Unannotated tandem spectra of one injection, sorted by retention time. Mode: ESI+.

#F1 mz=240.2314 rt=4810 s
140.1158/23
144.1676/6
149.1774/5
150.1297/6
152.0701/6
154.1835/12
155.1722/16
169.1545/8
178.1624/5
179.2073/11
182.0915/100
194.2434/85
195.1413/5
205.2338/7
208.1049/8
213.0942/7
222.1911/74
223.2276/51

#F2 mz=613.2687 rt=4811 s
239.1854/39
340.0429/19
355.0993/4
356.1474/6
357.1189/5
358.2975/5
371.1653/4
519.4737/4
555.2944/4
586.1635/3
595.3555/18
596.2754/100

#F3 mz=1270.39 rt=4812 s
667.7139/20
680.6600/18
681.7739/15
694.5807/24
741.7786/14
865.9923/14
1006.3832/26
1032.5741/26
1046.0651/12
1130.3539/12
1210.3190/16
1215.4895/12
1217.5281/25
1228.5029/22
1235.5176/29
1240.6517/17
1252.8535/100
1253.6494/88

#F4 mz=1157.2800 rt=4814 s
356.4292/10
524.7706/9
758.7841/13
842.7882/20
902.1810/16
904.3721/15
905.3638/13
1003.1611/10
1014.8925/9
1059.2345/34
1062.2158/16
1094.9258/19
1114.2467/16
1121.2969/15
1125.3022/24
1134.3922/13
1139.6437/100
1140.4661/63

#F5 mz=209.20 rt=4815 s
139.1003/8
149.0545/100
167.0556/59
191.0498/79

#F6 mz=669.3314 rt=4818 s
277.3091/14
295.3109/80
339.9621/21
436.0584/4
538.7015/3
552.7159/37
650.7973/8
652.2086/100

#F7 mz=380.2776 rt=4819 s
119.0546/18
133.0995/14
167.0718/14
181.2306/18
240.2497/16
250.8889/24
252.1718/16
262.2815/17
268.1515/48
288.2551/28
293.2022/25
321.2634/38
323.2639/32
334.3744/13
339.9237/20
345.2039/23
362.3721/100
363.1728/60

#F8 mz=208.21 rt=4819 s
100.1119/100
182.1898/82
206.1885/66

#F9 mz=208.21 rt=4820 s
149.0645/100
151.1716/34
162.0779/43
166.1503/40
167.1811/78
190.1270/26
191.0174/34

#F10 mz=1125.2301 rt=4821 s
397.3552/12
594.9286/7
617.5754/7
703.8675/8
814.7800/8
857.1001/9
871.0287/8
950.3533/11
999.1133/10
1024.5385/6
1037.0527/10
1065.3362/16
1067.3315/16
1069.6436/9
1089.2933/21
1090.3431/9
1107.3286/54
1108.2897/100

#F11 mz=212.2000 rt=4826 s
58.0266/73
122.1256/9
122.9771/44
125.0995/14
126.1678/71
131.1657/10
136.1438/39
139.0939/5
140.1345/6
166.1548/89
168.0203/13
170.1063/20
180.1991/11
184.0907/6
194.2081/100
195.1710/70
195.9346/8

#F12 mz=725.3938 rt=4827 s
339.9927/13
350.8040/6
361.1923/4
362.3636/6
364.3414/18
365.3004/24
594.8132/6
608.7242/100
627.6723/6
663.7232/5
665.4899/6
666.5676/11
667.6386/4
705.4972/5
706.8226/12
707.6345/17
708.5106/45
716.8475/5

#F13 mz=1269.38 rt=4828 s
694.6029/4
869.2656/3
994.1029/5
1216.3391/3
1234.4122/7
1241.6942/4
1251.4951/19
1252.4758/100

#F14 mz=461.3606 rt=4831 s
83.0952/7
99.1159/38
141.1094/74
149.1107/7
155.0915/56
289.1089/100
303.1264/78
307.2108/41
321.1944/35
403.2933/4
443.4308/5

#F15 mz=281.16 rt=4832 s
100.0527/13
105.0748/12
149.0229/54
150.0263/100
151.0277/63
155.0611/15
233.1387/15
240.2922/14
281.1605/23

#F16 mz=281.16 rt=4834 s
148.9737/7
150.0517/14
151.0054/15
205.0852/19
206.1041/43
207.0781/100
221.2076/4
245.3083/4
246.3081/4
263.2649/20
264.3244/5

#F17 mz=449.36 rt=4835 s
85.1096/52
141.1119/92
142.1214/75
143.1826/19
149.1099/10
150.0263/8
289.1030/30
290.2182/100
291.1497/96
307.1530/7
308.1947/31
309.2116/37
376.2991/6
389.2472/5
391.1115/6
393.3030/8
431.3104/19
432.3652/8

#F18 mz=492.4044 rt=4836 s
205.2329/11
221.1595/16
248.2654/17
281.2669/10
290.3095/10
307.3415/12
313.2590/11
375.4225/11
380.9848/11
432.4660/20
433.3533/22
434.4170/44
447.4564/100
457.4030/16
465.4145/28
474.2856/62
475.2185/96
484.2275/17

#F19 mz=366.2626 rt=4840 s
88.0875/9
137.0851/9
161.1132/15
198.2556/16
225.2623/10
268.1805/12
271.0950/9
295.1775/14
303.2619/14
305.9271/13
307.1049/63
309.2372/91
311.2553/9
322.3990/11
330.3676/18
340.1985/43
348.2824/100
350.2070/37

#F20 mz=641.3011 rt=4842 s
267.2880/46
340.0038/25
524.7061/9
581.4333/3
623.6081/26
624.4232/100

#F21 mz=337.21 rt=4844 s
94.9255/6
179.1668/11
183.1872/12
205.9617/5
225.2605/7
227.1744/10
237.2896/8
238.2827/17
263.1880/18
265.1801/7
268.1678/19
277.0929/8
295.3674/18
301.3335/14
309.2359/4
319.3111/100
320.2385/14
323.2580/9

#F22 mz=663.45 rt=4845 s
551.3713/13
607.4058/100
608.0170/4
646.7830/11

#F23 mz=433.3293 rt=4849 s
85.1059/38
127.1108/71
141.1226/75
148.9992/23
275.0741/100
289.1654/92
293.1871/21
307.1791/19
320.8854/12
322.9127/4
375.1371/4
415.4148/7
416.3799/7

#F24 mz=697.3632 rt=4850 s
305.2898/22
311.3507/8
323.2948/100
339.9465/30
454.0373/3
552.6096/15
580.6488/41
613.5432/4
623.6735/4
638.7624/5
639.5498/8
641.1618/5
660.8478/7
677.3967/3
678.6437/13
679.7435/25
680.4577/87

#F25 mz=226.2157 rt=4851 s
72.0856/29
122.1595/3
126.1391/7
138.1484/16
140.1254/16
155.1886/3
156.1312/4
166.2077/35
169.1117/31
184.1620/3
185.1150/22
186.1163/13
190.9979/3
208.2245/100
209.2378/42
210.1749/9

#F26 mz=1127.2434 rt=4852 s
421.4246/7
646.1225/12
675.7349/8
724.0508/18
856.3867/9
863.9692/7
924.3093/8
951.8387/9
953.0267/10
1055.6376/9
1068.0089/10
1081.1434/8
1083.3954/15
1089.4307/16
1092.4670/16
1105.0983/28
1109.2061/48
1110.3788/100

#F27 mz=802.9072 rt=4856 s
802.5522/1
802.6126/1
802.9087/100
803.1407/1
803.1993/1
803.2688/1
803.3401/1
803.4061/1

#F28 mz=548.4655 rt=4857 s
99.8566/28
213.8839/27
309.2591/28
321.2869/26
490.3351/100
526.9005/26
546.6756/28

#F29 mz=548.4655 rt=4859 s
179.0272/12
313.1574/25
374.4410/12
376.0021/13
385.4218/26
486.6951/13
488.2754/13
489.0487/15
490.3542/45
491.5028/20
492.4464/12
502.5421/12
512.2119/15
513.3718/22
528.3060/14
530.6762/62
531.5428/100
539.4506/22

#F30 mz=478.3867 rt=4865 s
101.0245/5
102.1065/6
102.1272/39
103.1304/10
120.0417/5
129.9684/5
167.9934/33
176.7971/7
304.9029/29
319.9238/6
322.9139/23
328.3366/5
360.8372/38
378.1094/5
419.8514/100
442.1494/5
448.6690/6

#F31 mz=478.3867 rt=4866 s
103.1280/8
140.0188/6
168.1150/6
261.1360/9
390.1968/6
392.2692/6
396.3162/9
418.1158/25
419.3748/17
420.2916/13
421.3170/10
423.2701/10
433.4365/15
446.0880/6
455.3510/9
460.4059/100
461.3717/40
462.1485/12

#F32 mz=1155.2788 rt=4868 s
301.7892/63
311.2737/31
342.3489/45
496.3414/37
579.8972/53
800.1926/62
855.1332/40
857.0126/48
871.6764/49
924.0935/40
1102.4678/33
1115.4391/32
1126.1881/24
1133.5441/30
1136.1864/87
1138.5667/69
1139.2605/100
1140.4844/48

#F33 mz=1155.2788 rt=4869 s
537.6172/59
590.8054/22
800.0834/22
815.9100/25
939.1583/23
972.0856/35
1041.5725/35
1083.1111/47
1096.2885/22
1097.3213/63
1110.5348/58
1120.0535/26
1123.4875/34
1125.2202/29
1135.4550/68
1137.2084/81
1138.4441/100
1146.5593/20

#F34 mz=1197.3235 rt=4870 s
308.7489/7
558.5643/18
636.6113/30
671.6919/35
743.8669/8
821.6356/12
858.0083/12
972.5322/30
997.7448/28
1110.3676/15
1113.7103/12
1137.5536/10
1162.3141/38
1169.5580/9
1180.6023/100
1181.3389/68
1189.5480/37

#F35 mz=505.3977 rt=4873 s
201.0724/8
251.1881/11
263.2129/12
363.3812/10
380.4402/8
445.2412/15
446.1183/18
469.3391/9
474.3579/13
475.9888/15
477.1010/12
478.4409/10
486.8277/12
487.5921/83
488.5053/44
490.1978/11
496.9847/11
505.3959/100

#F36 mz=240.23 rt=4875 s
72.0847/38
98.0690/5
136.1751/6
138.0782/4
141.1388/35
149.0754/3
152.1833/12
154.1402/9
166.2120/10
180.2270/77
181.1692/63
182.0714/66
194.2325/100
197.2347/13
198.1900/15
200.0403/8
207.2630/17
222.1945/65

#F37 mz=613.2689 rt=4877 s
239.1815/34
264.1673/3
340.0836/19
355.1658/4
357.1125/8
358.1958/4
568.6498/4
577.2902/3
594.8753/12
595.6387/25
596.3423/100

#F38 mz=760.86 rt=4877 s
184.0729/38
256.2992/1
284.3303/2
760.8602/100

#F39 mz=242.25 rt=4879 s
136.0165/4
142.0091/6
174.8916/3
179.1399/10
181.9609/57
183.0187/29
184.1074/100
197.2325/6
199.8824/17
200.7641/3
213.9763/4
224.2292/28
225.1756/16
226.2578/5

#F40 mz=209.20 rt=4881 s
139.1505/7
149.0121/100
167.0287/50
182.2327/12
191.0818/88

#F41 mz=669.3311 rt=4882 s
277.1853/6
295.2547/67
311.3184/4
340.0399/21
552.6550/40
651.4971/35
652.3148/100

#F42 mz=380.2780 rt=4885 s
97.0547/11
123.9773/13
141.0947/5
178.1160/6
180.0606/10
263.1931/12
264.3212/35
280.2991/8
298.0886/11
320.1278/32
322.2043/34
324.0376/14
325.0619/16
336.2708/9
338.2789/8
346.3476/8
362.3606/95
363.2927/100

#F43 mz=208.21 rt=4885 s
100.1118/100
166.1590/28
182.1903/72
206.1902/33

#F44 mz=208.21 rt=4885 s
57.9661/9
148.1476/18
149.0499/24
163.0315/7
164.0901/11
167.0078/97
167.8656/6
191.1917/100
192.1136/7

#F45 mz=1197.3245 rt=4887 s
281.2630/27
517.7488/9
638.7375/30
650.7272/8
700.8332/9
718.8872/27
750.1615/19
761.6160/20
898.3873/23
925.7556/17
1062.3376/9
1150.5283/10
1153.5950/9
1158.3447/17
1169.1672/18
1173.6478/14
1178.8456/33
1180.4078/100

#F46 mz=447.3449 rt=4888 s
141.1259/89
149.0492/6
289.1411/100
307.1836/38

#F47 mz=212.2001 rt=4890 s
108.1153/9
124.1135/28
136.0846/8
137.1248/9
138.0566/6
140.1753/6
141.1127/100
142.1302/12
152.1078/98
167.1717/9
168.1509/8
170.1375/14
183.2015/14
184.1173/7
185.2222/9
189.1897/4
195.1969/52

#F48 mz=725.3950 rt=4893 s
339.9278/11
351.3044/82
362.1870/12
364.2700/36
365.2232/18
580.6833/15
607.5413/4
608.7270/100
627.6826/7
665.6611/4
666.5819/36
667.6470/6
681.6833/3
682.4586/4
706.6420/9
707.6903/28
708.5225/41
717.2306/7

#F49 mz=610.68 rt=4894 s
353.4229/11
355.0444/100
356.1401/41
591.7606/63
592.7391/82
593.7592/17

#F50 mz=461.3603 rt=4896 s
99.1180/54
141.1554/100
149.0658/15
167.0993/4
289.1546/95
302.0120/4
303.2356/87
307.1649/49
321.1938/28
403.3570/6
443.5445/4

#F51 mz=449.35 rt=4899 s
83.1147/4
86.0805/15
141.1034/75
143.1126/18
151.0095/3
211.1785/4
289.1375/36
290.2050/100
291.1504/70
307.3303/7
308.2003/21
309.1933/33
333.3223/4
389.2105/6
391.3730/10
430.8676/3
431.4780/5
432.4268/5

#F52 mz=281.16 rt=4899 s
139.1327/18
149.0231/78
150.0264/100
151.0274/98
238.2845/15

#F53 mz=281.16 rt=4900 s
149.0184/10
150.1306/13
151.1227/20
205.1271/36
206.1649/60
207.1921/100
235.0958/4
239.7957/3
245.1367/4
263.3257/17

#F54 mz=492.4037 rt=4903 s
161.8865/9
180.0220/11
226.1125/10
310.2222/11
325.2744/12
333.3378/13
358.4035/10
360.1105/10
392.9233/14
430.5114/10
432.2451/16
433.2415/12
434.1979/31
436.3856/13
447.3859/100
448.1420/10
474.4024/43
475.4009/31

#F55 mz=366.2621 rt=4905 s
85.0743/10
205.2434/19
239.2146/10
268.1645/12
278.2165/15
279.0236/21
289.1000/13
293.2648/14
305.7661/11
307.9316/12
309.0855/63
322.2963/52
324.3873/35
330.1764/23
340.1690/17
348.3418/90
349.3315/100
356.8712/15

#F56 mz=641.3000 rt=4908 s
267.3144/50
340.0601/21
524.8753/9
605.9738/3
622.9316/8
624.2283/100

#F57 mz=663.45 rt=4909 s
439.2009/5
495.2638/70
551.3268/100
607.3890/54
663.4511/10

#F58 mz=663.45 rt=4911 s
551.3719/14
607.4595/100
646.7922/8

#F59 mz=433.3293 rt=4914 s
85.0935/47
127.0731/66
141.0771/77
149.0174/23
273.7693/5
275.0613/100
289.0953/94
293.1381/30
307.1330/23
320.9679/8
322.9974/10
415.3074/12
416.2369/7

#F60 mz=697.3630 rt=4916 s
151.1228/4
305.3515/15
323.3006/100
340.0030/20
552.6177/14
566.5879/5
580.7465/38
599.6403/4
638.9428/4
661.5740/3
679.1655/15
680.3431/85
688.5951/3

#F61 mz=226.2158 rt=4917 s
126.0927/10
137.1808/3
138.1537/11
140.1671/15
151.1992/8
152.9445/7
155.1821/12
164.1537/15
166.1898/60
168.1400/12
169.1910/27
180.2330/55
184.0958/13
185.0898/22
186.0979/8
194.1330/6
208.2659/100
209.2308/42

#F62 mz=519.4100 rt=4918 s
203.2072/14
311.3746/12
321.1740/15
341.1758/13
385.2525/16
388.3128/19
393.3486/23
416.2619/14
434.0098/12
450.4833/14
459.3341/20
460.2222/18
461.2661/31
463.3530/13
483.4449/12
487.2908/14
501.5549/100
502.4062/50

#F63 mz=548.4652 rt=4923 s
179.0829/14
239.1438/16
279.1690/13
295.0673/24
313.3441/53
345.9809/14
376.3728/16
416.3810/14
418.3768/15
463.3188/25
475.5360/27
478.4141/19
488.2123/30
489.4638/45
490.4093/87
530.4921/75
531.5408/100
539.9813/14

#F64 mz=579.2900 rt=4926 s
301.1538/100
519.4904/4
561.7437/4
562.6968/52

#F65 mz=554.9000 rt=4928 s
309.1983/6
354.3781/3
470.4514/4
481.4019/5
482.3619/6
494.3721/5
495.3655/5
496.3260/4
536.5473/45
537.7625/100
538.4564/8

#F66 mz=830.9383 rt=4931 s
184.0732/1
830.9399/100

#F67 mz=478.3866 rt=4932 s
102.1272/26
103.1303/8
149.9736/4
167.9930/23
182.1715/5
263.9017/14
296.0437/5
304.9033/22
322.9143/19
324.7340/4
338.8052/5
360.8376/50
419.8515/100

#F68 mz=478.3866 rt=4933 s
213.0667/10
222.2387/12
251.1999/12
271.2122/10
293.3374/13
309.0934/15
393.1426/9
394.3850/14
418.4102/27
419.3510/30
420.2790/16
421.4170/14
433.2917/22
438.1963/12
460.4440/100
461.3698/56
462.5018/14
470.0461/36

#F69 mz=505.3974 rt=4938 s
174.1607/7
269.2133/11
278.1440/7
298.3121/7
357.2955/7
376.2683/7
393.3568/8
421.1165/19
432.3564/10
445.1797/10
449.3831/6
450.0179/6
455.3557/14
462.2287/11
463.3446/14
487.4661/100
489.2613/7
497.2366/81

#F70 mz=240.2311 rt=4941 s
72.0995/15
85.0470/3
169.2146/49
178.1952/8
180.1375/88
181.0598/100
182.0250/66
184.0867/7
194.2083/52
195.0408/7
197.0997/13
206.1845/14
222.1644/64
223.1721/74

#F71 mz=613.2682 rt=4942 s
239.2796/23
340.1632/17
356.2265/6
357.1568/5
492.1073/4
594.6925/13
596.1501/100

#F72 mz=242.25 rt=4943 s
101.1395/25
137.1174/3
151.9905/4
164.1614/3
169.2160/5
178.9865/8
182.0017/86
183.0695/51
184.2184/100
196.2432/27
200.0908/6
201.2050/4
207.0610/6
210.1030/3
225.0936/21

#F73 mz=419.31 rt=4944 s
91.0898/3
115.0084/4
115.0309/3
149.0231/28
299.9562/4
332.3806/4
342.8674/4
360.8379/100

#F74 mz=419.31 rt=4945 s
99.1151/9
113.1311/16
149.0837/28
167.0490/9
239.0817/8
247.2477/5
261.1376/25
274.2822/11
275.1682/100
279.1218/8
289.3329/27
293.2856/23
359.1996/5
361.3855/5
363.2263/8
377.4492/13
401.4230/22
410.0704/6

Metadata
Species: Homo sapiens
Mass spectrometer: LTQ Orbitrap Velos
Run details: extract: MPLEx chloroform phase (lipids); material: primary human microvascular endothelial cells; treatment: mock infection; method: lipidomics, positive mode, HSS T3 column, LTQ Orbitrap Velos; time: 48 h
Title: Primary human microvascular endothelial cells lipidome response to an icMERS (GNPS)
